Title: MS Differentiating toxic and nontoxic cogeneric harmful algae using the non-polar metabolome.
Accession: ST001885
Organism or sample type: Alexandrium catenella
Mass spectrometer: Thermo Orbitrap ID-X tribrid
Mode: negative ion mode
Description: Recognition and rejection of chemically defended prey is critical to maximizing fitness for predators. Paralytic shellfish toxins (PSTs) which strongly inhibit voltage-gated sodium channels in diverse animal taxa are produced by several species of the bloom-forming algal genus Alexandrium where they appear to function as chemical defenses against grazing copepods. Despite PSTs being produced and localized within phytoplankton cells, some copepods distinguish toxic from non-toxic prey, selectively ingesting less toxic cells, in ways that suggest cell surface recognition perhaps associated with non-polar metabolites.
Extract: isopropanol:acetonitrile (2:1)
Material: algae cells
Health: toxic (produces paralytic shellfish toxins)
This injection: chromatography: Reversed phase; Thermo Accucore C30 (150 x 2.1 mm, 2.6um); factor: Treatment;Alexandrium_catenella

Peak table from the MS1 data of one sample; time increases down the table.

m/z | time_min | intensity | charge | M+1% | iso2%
327.127 | 2.31 | 3.3e5 | 1 | 20 | -
655.338 | 2.31 | 2.5e5 | 1 | 32 | 32
446.133 | 2.31 | 2.0e5 | - | - | -
409.263 | 2.31 | 1.9e5 | - | - | -
449.312 | 2.31 | 1.9e5 | - | - | -
875.520 | 2.31 | 1.7e5 | 1 | 60 | -
835.488 | 2.31 | 1.6e5 | - | - | -
437.258 | 2.31 | 1.4e5 | - | - | -
1205.219 | 2.31 | 1.1e5 | - | - | -
1109.675 | 2.31 | 1.0e5 | 2 | 124 | -
907.510 | 2.31 | 7.7e4 | - | - | -
417.000 | 2.31 | 7.5e4 | - | - | -
427.158 | 2.32 | 4.4e5 | - | - | -
720.444 | 2.32 | 3.4e5 | 2 | 61 | -
977.143 | 2.32 | 3.2e5 | 2 | 108 | -
1205.724 | 2.32 | 2.7e5 | 2 | 101 | -
1455.424 | 2.32 | 2.3e5 | 1 | 89 | -
1213.722 | 2.32 | 2.2e5 | 2 | 160 | -
989.548 | 2.32 | 1.7e5 | 1 | 63 | -
492.069 | 2.32 | 1.6e5 | - | - | -
1117.673 | 2.32 | 1.3e5 | 2 | 114 | -
1357.925 | 2.32 | 1.1e5 | - | - | -
162.839 | 2.32 | 1.0e5 | - | - | -
221.889 | 2.32 | 8.8e4 | - | - | -
1088.957 | 2.32 | 8.6e4 | - | - | -
963.514 | 2.32 | 8.5e4 | - | - | -
174.829 | 2.33 | 3.1e5 | - | - | -
381.337 | 2.33 | 2.0e5 | - | - | -
453.290 | 2.33 | 1.6e5 | - | - | -
591.357 | 2.33 | 1.1e5 | - | - | -
787.477 | 2.33 | 1.1e5 | - | - | -
465.018 | 2.33 | 9.8e4 | - | - | -
176.826 | 2.33 | 9.4e4 | - | - | -
512.360 | 2.33 | 8.5e4 | - | - | -
567.088 | 2.33 | 8.2e4 | - | - | -
1589.464 | 2.33 | 7.6e4 | - | - | -
231.932 | 2.34 | 3.6e5 | - | - | -
787.573 | 2.34 | 3.1e5 | 1 | 59 | -
172.832 | 2.34 | 3.0e5 | - | - | -
411.359 | 2.34 | 2.4e5 | - | - | -
877.499 | 2.34 | 1.9e5 | 1 | 41 | -
403.266 | 2.34 | 1.7e5 | - | - | -
490.112 | 2.34 | 1.7e5 | - | - | -
174.827 | 2.34 | 1.6e5 | - | - | -
987.496 | 2.34 | 1.4e5 | 1 | 72 | -
847.542 | 2.34 | 1.3e5 | - | - | -
717.436 | 2.34 | 1.2e5 | - | - | -
423.007 | 2.34 | 1.2e5 | - | - | -
497.316 | 2.34 | 1.0e5 | - | - | -
601.029 | 2.34 | 9.8e4 | - | - | -
207.837 | 2.34 | 9.1e4 | - | - | -
1022.569 | 2.34 | 8.8e4 | - | - | -
244.986 | 2.34 | 8.7e4 | - | - | -
846.538 | 2.34 | 8.0e4 | - | - | -
807.490 | 2.34 | 8.0e4 | - | - | -
1157.740 | 2.35 | 4.3e5 | 2 | 129 | -
492.109 | 2.35 | 2.0e5 | - | - | -
890.564 | 2.35 | 1.7e5 | - | - | -
411.348 | 2.35 | 1.4e5 | - | - | -
954.632 | 2.35 | 1.2e5 | - | - | -
308.998 | 2.35 | 1.1e5 | - | - | -
421.309 | 2.35 | 9.9e4 | - | - | -
465.283 | 2.35 | 9.7e4 | - | - | -
367.003 | 2.35 | 8.8e4 | - | - | -
439.284 | 2.35 | 8.5e4 | - | - | -
431.016 | 2.35 | 7.0e4 | - | - | -
455.375 | 2.35 | 6.8e4 | - | - | -
651.339 | 2.36 | 9.2e4 | - | - | -
991.577 | 2.37 | 4.0e5 | 1 | 54 | -
844.503 | 2.37 | 1.5e5 | 1 | 60 | -
894.595 | 2.37 | 1.3e5 | - | - | -
177.128 | 2.37 | 1.1e5 | - | - | -
428.270 | 2.37 | 1.1e5 | - | - | -
449.270 | 2.37 | 1.0e5 | - | - | -
1053.520 | 2.37 | 1.0e5 | - | - | -
1002.617 | 2.37 | 9.9e4 | - | - | -
273.017 | 2.37 | 8.8e4 | - | - | -
176.998 | 2.37 | 6.9e4 | - | - | -
349.241 | 2.38 | 3.9e5 | - | - | -
853.475 | 2.38 | 3.3e5 | 1 | 73 | -
811.522 | 2.38 | 2.8e5 | - | - | -
895.545 | 2.38 | 2.3e5 | 1 | 43 | -
861.420 | 2.38 | 2.1e5 | - | - | -
839.564 | 2.38 | 1.7e5 | - | - | -
967.161 | 2.38 | 1.5e5 | - | - | -
469.390 | 2.38 | 1.2e5 | - | - | -
891.568 | 2.38 | 1.2e5 | - | - | -
859.554 | 2.38 | 1.0e5 | - | - | -
365.269 | 2.38 | 9.6e4 | - | - | -
861.457 | 2.38 | 9.3e4 | - | - | -
908.575 | 2.38 | 8.8e4 | - | - | -
587.013 | 2.38 | 7.3e4 | - | - | -
431.331 | 2.39 | 2.4e5 | - | - | -
837.537 | 2.39 | 2.3e5 | - | - | -
1547.129 | 2.39 | 2.3e5 | - | - | -
1546.124 | 2.39 | 1.4e5 | - | - | -
859.452 | 2.39 | 1.2e5 | - | - | -
495.406 | 2.39 | 1.2e5 | - | - | -
437.268 | 2.39 | 1.1e5 | - | - | -
505.337 | 2.39 | 1.1e5 | - | - | -
637.447 | 2.39 | 1.0e5 | - | - | -
455.302 | 2.40 | 4.4e5 | - | - | -
297.244 | 2.40 | 3.8e5 | - | - | -
951.494 | 2.40 | 3.6e5 | 1 | 56 | -
939.536 | 2.40 | 3.6e5 | 1 | 45 | -
829.397 | 2.40 | 3.5e5 | 1 | 43 | -
421.275 | 2.40 | 3.2e5 | - | - | -
889.499 | 2.40 | 3.1e5 | 1 | 62 | -
783.457 | 2.40 | 3.1e5 | 1 | 53 | -
443.302 | 2.40 | 2.9e5 | - | - | -
481.300 | 2.40 | 2.6e5 | - | - | -
757.420 | 2.40 | 2.0e5 | - | - | -
553.389 | 2.40 | 2.0e5 | - | - | -
453.395 | 2.40 | 1.7e5 | - | - | -
475.343 | 2.40 | 1.6e5 | - | - | -
825.501 | 2.40 | 1.6e5 | - | - | -
842.564 | 2.40 | 1.5e5 | - | - | -
573.310 | 2.40 | 1.5e5 | - | - | -
701.430 | 2.40 | 1.3e5 | - | - | -
433.260 | 2.40 | 1.2e5 | - | - | -
847.488 | 2.40 | 1.2e5 | - | - | -
773.518 | 2.40 | 1.2e5 | - | - | -
735.520 | 2.40 | 1.1e5 | - | - | -
571.348 | 2.40 | 1.1e5 | - | - | -
733.358 | 2.40 | 1.0e5 | - | - | -
859.565 | 2.40 | 1.0e5 | - | - | -
893.583 | 2.40 | 9.7e4 | - | - | -
723.415 | 2.40 | 9.1e4 | - | - | -
865.543 | 2.40 | 8.8e4 | - | - | -
391.252 | 2.40 | 8.5e4 | - | - | -
423.294 | 2.40 | 8.4e4 | - | - | -
376.271 | 2.40 | 7.5e4 | - | - | -
483.406 | 2.40 | 6.9e4 | - | - | -
787.427 | 2.41 | 3.7e5 | 1 | 28 | 42
325.184 | 2.41 | 3.4e5 | - | - | -
585.364 | 2.41 | 2.9e5 | - | - | -
457.333 | 2.41 | 2.9e5 | - | - | -
831.457 | 2.41 | 2.9e5 | 1 | 56 | -
255.233 | 2.41 | 2.5e5 | - | - | -
329.248 | 2.41 | 2.4e5 | - | - | -
784.427 | 2.41 | 2.4e5 | 1 | 70 | 76
998.813 | 2.41 | 2.2e5 | - | - | -
781.427 | 2.41 | 2.1e5 | - | - | -
430.195 | 2.41 | 2.0e5 | 1 | 42 | -
997.810 | 2.41 | 2.0e5 | - | - | -
451.380 | 2.41 | 2.0e5 | - | - | -
509.362 | 2.41 | 1.8e5 | - | - | -
687.337 | 2.41 | 1.8e5 | - | - | -
641.439 | 2.41 | 1.7e5 | - | - | -
311.169 | 2.41 | 1.4e5 | - | - | -
160.974 | 2.41 | 1.3e5 | - | - | -
905.531 | 2.41 | 1.3e5 | - | - | -
427.201 | 2.41 | 1.2e5 | - | - | -
1792.008 | 2.41 | 1.1e5 | 1 | 140 | -
1333.307 | 2.41 | 1.1e5 | 2 | 154 | -
783.426 | 2.41 | 1.1e5 | - | - | -
862.424 | 2.41 | 1.1e5 | - | - | -
709.435 | 2.41 | 1.1e5 | - | - | -
449.328 | 2.41 | 1.0e5 | - | - | -
508.381 | 2.41 | 1.0e5 | - | - | -
455.411 | 2.41 | 9.7e4 | - | - | -
840.567 | 2.41 | 9.3e4 | - | - | -
941.489 | 2.41 | 8.7e4 | - | - | -
786.387 | 2.41 | 3.8e5 | 1 | 43 | 31
481.333 | 2.41 | 3.2e5 | - | - | -
173.435 | 2.41 | 2.3e5 | - | - | -
881.449 | 2.41 | 2.3e5 | 1 | 74 | -
473.307 | 2.41 | 2.0e5 | - | - | -
285.244 | 2.41 | 1.9e5 | - | - | -
1724.521 | 2.41 | 1.8e5 | - | - | -
597.413 | 2.41 | 1.8e5 | - | - | -
885.010 | 2.41 | 1.7e5 | - | - | -
831.503 | 2.41 | 1.6e5 | - | - | -
716.478 | 2.41 | 1.6e5 | - | - | -
813.493 | 2.41 | 1.2e5 | - | - | -
395.353 | 2.41 | 1.2e5 | - | - | -
885.513 | 2.41 | 9.2e4 | - | - | -
826.533 | 2.41 | 8.9e4 | - | - | -
815.472 | 2.41 | 8.5e4 | - | - | -
856.579 | 2.41 | 7.8e4 | - | - | -
714.462 | 2.42 | 4.1e5 | 1 | 39 | -
685.435 | 2.42 | 3.2e5 | 1 | 58 | -
552.392 | 2.42 | 2.6e5 | - | - | -
293.176 | 2.42 | 2.4e5 | - | - | -
812.403 | 2.42 | 1.7e5 | - | - | -
413.247 | 2.42 | 1.4e5 | - | - | -
425.364 | 2.42 | 1.4e5 | - | - | -
641.390 | 2.42 | 1.2e5 | - | - | -
912.531 | 2.42 | 1.2e5 | - | - | -
779.462 | 2.42 | 1.2e5 | - | - | -
748.486 | 2.42 | 1.2e5 | - | - | -
837.548 | 2.42 | 1.1e5 | - | - | -
473.328 | 2.42 | 1.1e5 | - | - | -
729.462 | 2.42 | 1.1e5 | - | - | -
623.506 | 2.42 | 9.6e4 | - | - | -
435.279 | 2.42 | 9.5e4 | - | - | -
869.473 | 2.42 | 8.3e4 | - | - | -
682.436 | 2.43 | 3.3e5 | 1 | 41 | -
377.268 | 2.43 | 3.1e5 | - | - | -
618.364 | 2.43 | 2.7e5 | - | - | -
